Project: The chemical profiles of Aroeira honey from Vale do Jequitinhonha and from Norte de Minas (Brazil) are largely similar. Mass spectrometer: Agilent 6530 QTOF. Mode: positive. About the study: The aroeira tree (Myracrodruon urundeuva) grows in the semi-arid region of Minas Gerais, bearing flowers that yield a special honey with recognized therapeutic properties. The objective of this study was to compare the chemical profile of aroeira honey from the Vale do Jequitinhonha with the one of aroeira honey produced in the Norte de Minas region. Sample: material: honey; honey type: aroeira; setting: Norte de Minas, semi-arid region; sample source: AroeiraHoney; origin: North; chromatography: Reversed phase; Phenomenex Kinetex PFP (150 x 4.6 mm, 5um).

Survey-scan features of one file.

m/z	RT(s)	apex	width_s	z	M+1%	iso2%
439.054	160	2.7e3	5	-	-	-
248.111	160	2.4e3	4	-	-	-
204.123	160	2.0e3	6	-	-	-
218.102	160	1.7e3	2	-	-	-
205.058	160	1.6e3	4	-	-	-
127.073	160	1.5e3	25	-	-	-
291.070	160	1.2e3	4	-	-	-
613.660	160	1.1e3	5	-	-	-
439.142	161	4.6e3	3	-	-	-
614.180	161	4.0e3	6	2	48	-
142.086	161	2.7e3	4	-	-	-
288.108	161	2.7e3	3	-	-	-
508.163	161	2.5e3	4	-	-	-
613.167	161	2.2e3	9	-	-	-
597.185	161	2.1e3	3	-	-	-
901.211	161	2.0e3	5	-	-	-
292.141	161	1.9e3	4	-	-	-
407.108	161	1.8e3	4	-	-	-
158.082	161	1.7e3	6	-	-	-
305.134	161	1.7e3	5	-	-	-
188.091	161	1.6e3	6	-	-	-
345.101	161	1.6e3	5	-	-	-
166.052	161	1.4e3	2	-	-	-
469.064	161	1.3e3	14	-	-	-
282.105	161	1.2e3	5	-	-	-
549.094	161	1.2e3	11	-	-	-
408.112	161	1.1e3	4	-	-	-
304.102	161	1.1e3	3	-	-	-
174.112	161	5.1e3	3	-	-	-
263.061	161	4.9e3	12	-	-	-
409.131	161	3.6e3	3	-	-	-
106.065	161	3.2e3	7	-	-	-
354.106	161	3.1e3	8	-	-	-
264.074	161	2.9e3	8	-	-	-
124.076	161	2.2e3	4	-	-	-
453.116	161	2.1e3	4	-	-	-
114.091	161	2.0e3	4	-	-	-
378.176	161	1.9e3	5	-	-	-
246.132	161	1.9e3	4	-	-	-
307.064	161	1.9e3	5	-	-	-
513.122	161	1.8e3	3	-	-	-
243.018	161	1.6e3	5	-	-	-
257.057	161	1.6e3	7	-	-	-
396.186	161	1.6e3	5	-	-	-
298.104	161	1.6e3	10	-	-	-
287.125	161	1.5e3	4	-	-	-
468.170	161	1.5e3	9	-	-	-
622.169	161	1.5e3	4	-	-	-
274.063	161	1.5e3	6	-	-	-
322.116	161	1.5e3	8	-	-	-
205.083	161	1.2e3	6	-	-	-
177.054	161	1.1e3	4	-	-	-
436.128	161	1.1e3	3	-	-	-
254.115	161	1.1e3	3	-	-	-
721.151	161	1.1e3	4	-	-	-
349.072	162	5.0e3	20	-	-	-
261.029	162	3.1e3	9	-	-	-
245.051	162	3.0e3	9	1	26	-
182.536	162	2.2e3	5	-	-	-
428.120	162	2.2e3	3	-	-	-
117.054	162	2.0e3	8	-	-	-
264.144	162	1.8e3	4	-	-	-
394.170	162	1.5e3	5	-	-	-
283.038	162	1.5e3	4	-	-	-
444.625	162	1.4e3	5	-	-	-
207.028	162	1.4e3	6	-	-	-
657.071	162	1.3e3	7	-	-	-
397.042	162	4.2e3	6	-	-	-
579.100	162	4.0e3	6	-	-	-
110.059	162	3.6e3	4	-	-	-
125.047	162	2.2e3	4	-	-	-
581.095	162	1.7e3	4	-	-	-
641.096	162	1.6e3	10	-	-	-
282.073	162	1.5e3	4	-	-	-
182.997	163	4.2e3	19	-	-	-
183.049	163	2.8e3	9	-	-	-
289.001	163	2.8e3	10	-	-	-
273.069	163	2.3e3	4	-	-	-
739.158	163	1.9e3	10	-	-	-
205.030	163	1.9e3	22	-	-	-
293.171	163	1.7e3	3	-	-	-
759.161	163	1.6e3	9	-	-	-
325.110	163	1.6e3	5	-	-	-
275.994	163	1.6e3	18	-	-	-
120.046	163	1.3e3	4	-	-	-
885.243	163	1.1e3	5	-	-	-
277.051	163	3.1e3	12	-	-	-
435.017	163	1.8e3	6	-	-	-
279.157	163	1.3e3	10	-	-	-
101.024	163	1.3e3	8	-	-	-
156.020	163	1.3e3	7	-	-	-
184.975	163	1.2e3	5	-	-	-
164.986	163	1.2e3	4	-	-	-
264.577	163	1.2e3	3	-	-	-
921.216	163	1.1e3	6	-	-	-
218.981	163	1.0e3	20	-	-	-
214.108	164	5.2e3	11	-	-	-
307.011	164	4.0e3	9	-	-	-
433.020	164	3.5e3	22	-	-	-
275.067	164	2.0e3	9	-	-	-
241.029	164	1.9e3	28	-	-	-
495.020	164	1.6e3	14	-	-	-
585.113	164	1.3e3	13	-	-	-
211.018	164	1.3e3	15	-	-	-
137.054	164	1.2e3	5	-	-	-
234.990	164	4.5e3	18	-	-	-
247.040	164	3.8e3	22	-	-	-
167.022	164	3.1e3	18	-	-	-
130.086	164	2.8e3	8	-	-	-
291.040	164	2.7e3	20	-	-	-
295.012	164	2.6e3	14	-	-	-
331.061	164	2.5e3	18	-	-	-
289.052	164	2.0e3	7	-	-	-
279.041	164	2.0e3	5	-	-	-
174.045	164	1.8e3	12	-	-	-
243.014	164	1.7e3	10	-	-	-
144.021	164	1.5e3	7	-	-	-
313.050	164	1.2e3	13	-	-	-
309.014	164	1.1e3	7	-	-	-
143.019	165	5.2e3	24	-	-	-
379.084	165	2.2e3	4	-	-	-
707.219	165	1.7e3	9	1	43	-
159.024	165	1.7e3	16	-	-	-
301.051	165	1.5e3	16	-	-	-
156.958	165	1.5e3	16	-	-	-
140.965	165	1.5e3	10	-	-	-
112.993	165	1.4e3	15	-	-	-
369.030	165	1.4e3	7	-	-	-
176.968	165	1.3e3	15	-	-	-
479.046	165	1.3e3	18	-	-	-
511.120	165	1.2e3	3	-	-	-
129.073	165	1.2e3	10	-	-	-
413.265	165	1.1e3	6	-	-	-
145.009	165	3.4e3	23	-	-	-
152.986	165	3.2e3	25	-	-	-
597.110	165	2.5e3	23	-	-	-
272.966	165	2.5e3	6	-	-	-
140.962	165	1.4e3	8	-	-	-
317.082	165	1.3e3	13	-	-	-
318.130	165	1.2e3	6	-	-	-
223.063	165	1.0e3	5	-	-	-
146.023	166	3.8e3	12	-	-	-
187.019	166	3.4e3	22	-	-	-
140.986	166	2.4e3	31	-	-	-
101.008	166	2.2e3	6	-	-	-
198.089	166	2.1e3	15	-	-	-
199.020	166	2.1e3	13	-	-	-
171.023	166	1.7e3	18	-	-	-
244.942	166	1.7e3	23	-	-	-
229.030	166	1.6e3	8	-	-	-
243.019	166	1.4e3	6	-	-	-
280.998	166	1.1e3	9	-	-	-
198.969	166	4.7e3	23	-	-	-
368.112	166	1.8e3	18	-	-	-
265.050	166	1.7e3	7	-	-	-
369.075	166	1.1e3	5	-	-	-
321.051	167	2.0e3	15	-	-	-
282.072	167	1.8e3	6	-	-	-
271.041	167	1.6e3	14	-	-	-
445.086	167	1.1e3	7	-	-	-
161.029	167	2.4e3	6	-	-	-
137.017	167	1.7e3	13	-	-	-
310.141	167	1.3e3	8	-	-	-
113.022	167	1.2e3	9	-	-	-
289.054	168	2.0e3	10	-	-	-
132.103	168	1.7e3	4	-	-	-
397.090	168	1.7e3	7	-	-	-
215.109	168	1.2e3	4	-	-	-
116.013	168	1.1e3	4	-	-	-
296.076	168	5.1e3	6	-	-	-
307.062	168	3.0e3	8	-	-	-
415.103	168	2.8e3	5	-	-	-
175.019	168	2.0e3	7	-	-	-
249.034	168	1.9e3	9	-	-	-
608.191	168	1.1e3	4	-	-	-
274.129	168	1.0e3	10	-	-	-
292.139	169	3.4e3	9	-	-	-
249.030	169	2.7e3	6	-	-	-
265.000	169	2.4e3	5	-	-	-
230.056	169	2.2e3	4	-	-	-
170.034	169	2.1e3	12	-	-	-
280.131	169	2.0e3	13	-	-	-
204.981	169	1.8e3	8	-	-	-
427.077	169	1.3e3	16	-	-	-
467.067	169	1.1e3	5	-	-	-
173.029	169	2.7e3	12	-	-	-
325.021	169	2.2e3	7	-	-	-
114.997	169	1.6e3	33	-	-	-
417.047	169	1.4e3	8	-	-	-
192.047	169	1.4e3	10	-	-	-
152.072	169	1.2e3	4	-	-	-
273.106	169	1.1e3	5	-	-	-
156.022	169	1.1e3	5	-	-	-
125.021	170	3.7e3	8	-	-	-
465.068	170	2.2e3	6	-	-	-
152.023	170	1.8e3	8	-	-	-
577.148	170	1.4e3	4	-	-	-
139.017	170	1.3e3	7	-	-	-
325.071	170	1.3e3	20	-	-	-
189.008	170	4.5e3	8	-	-	-
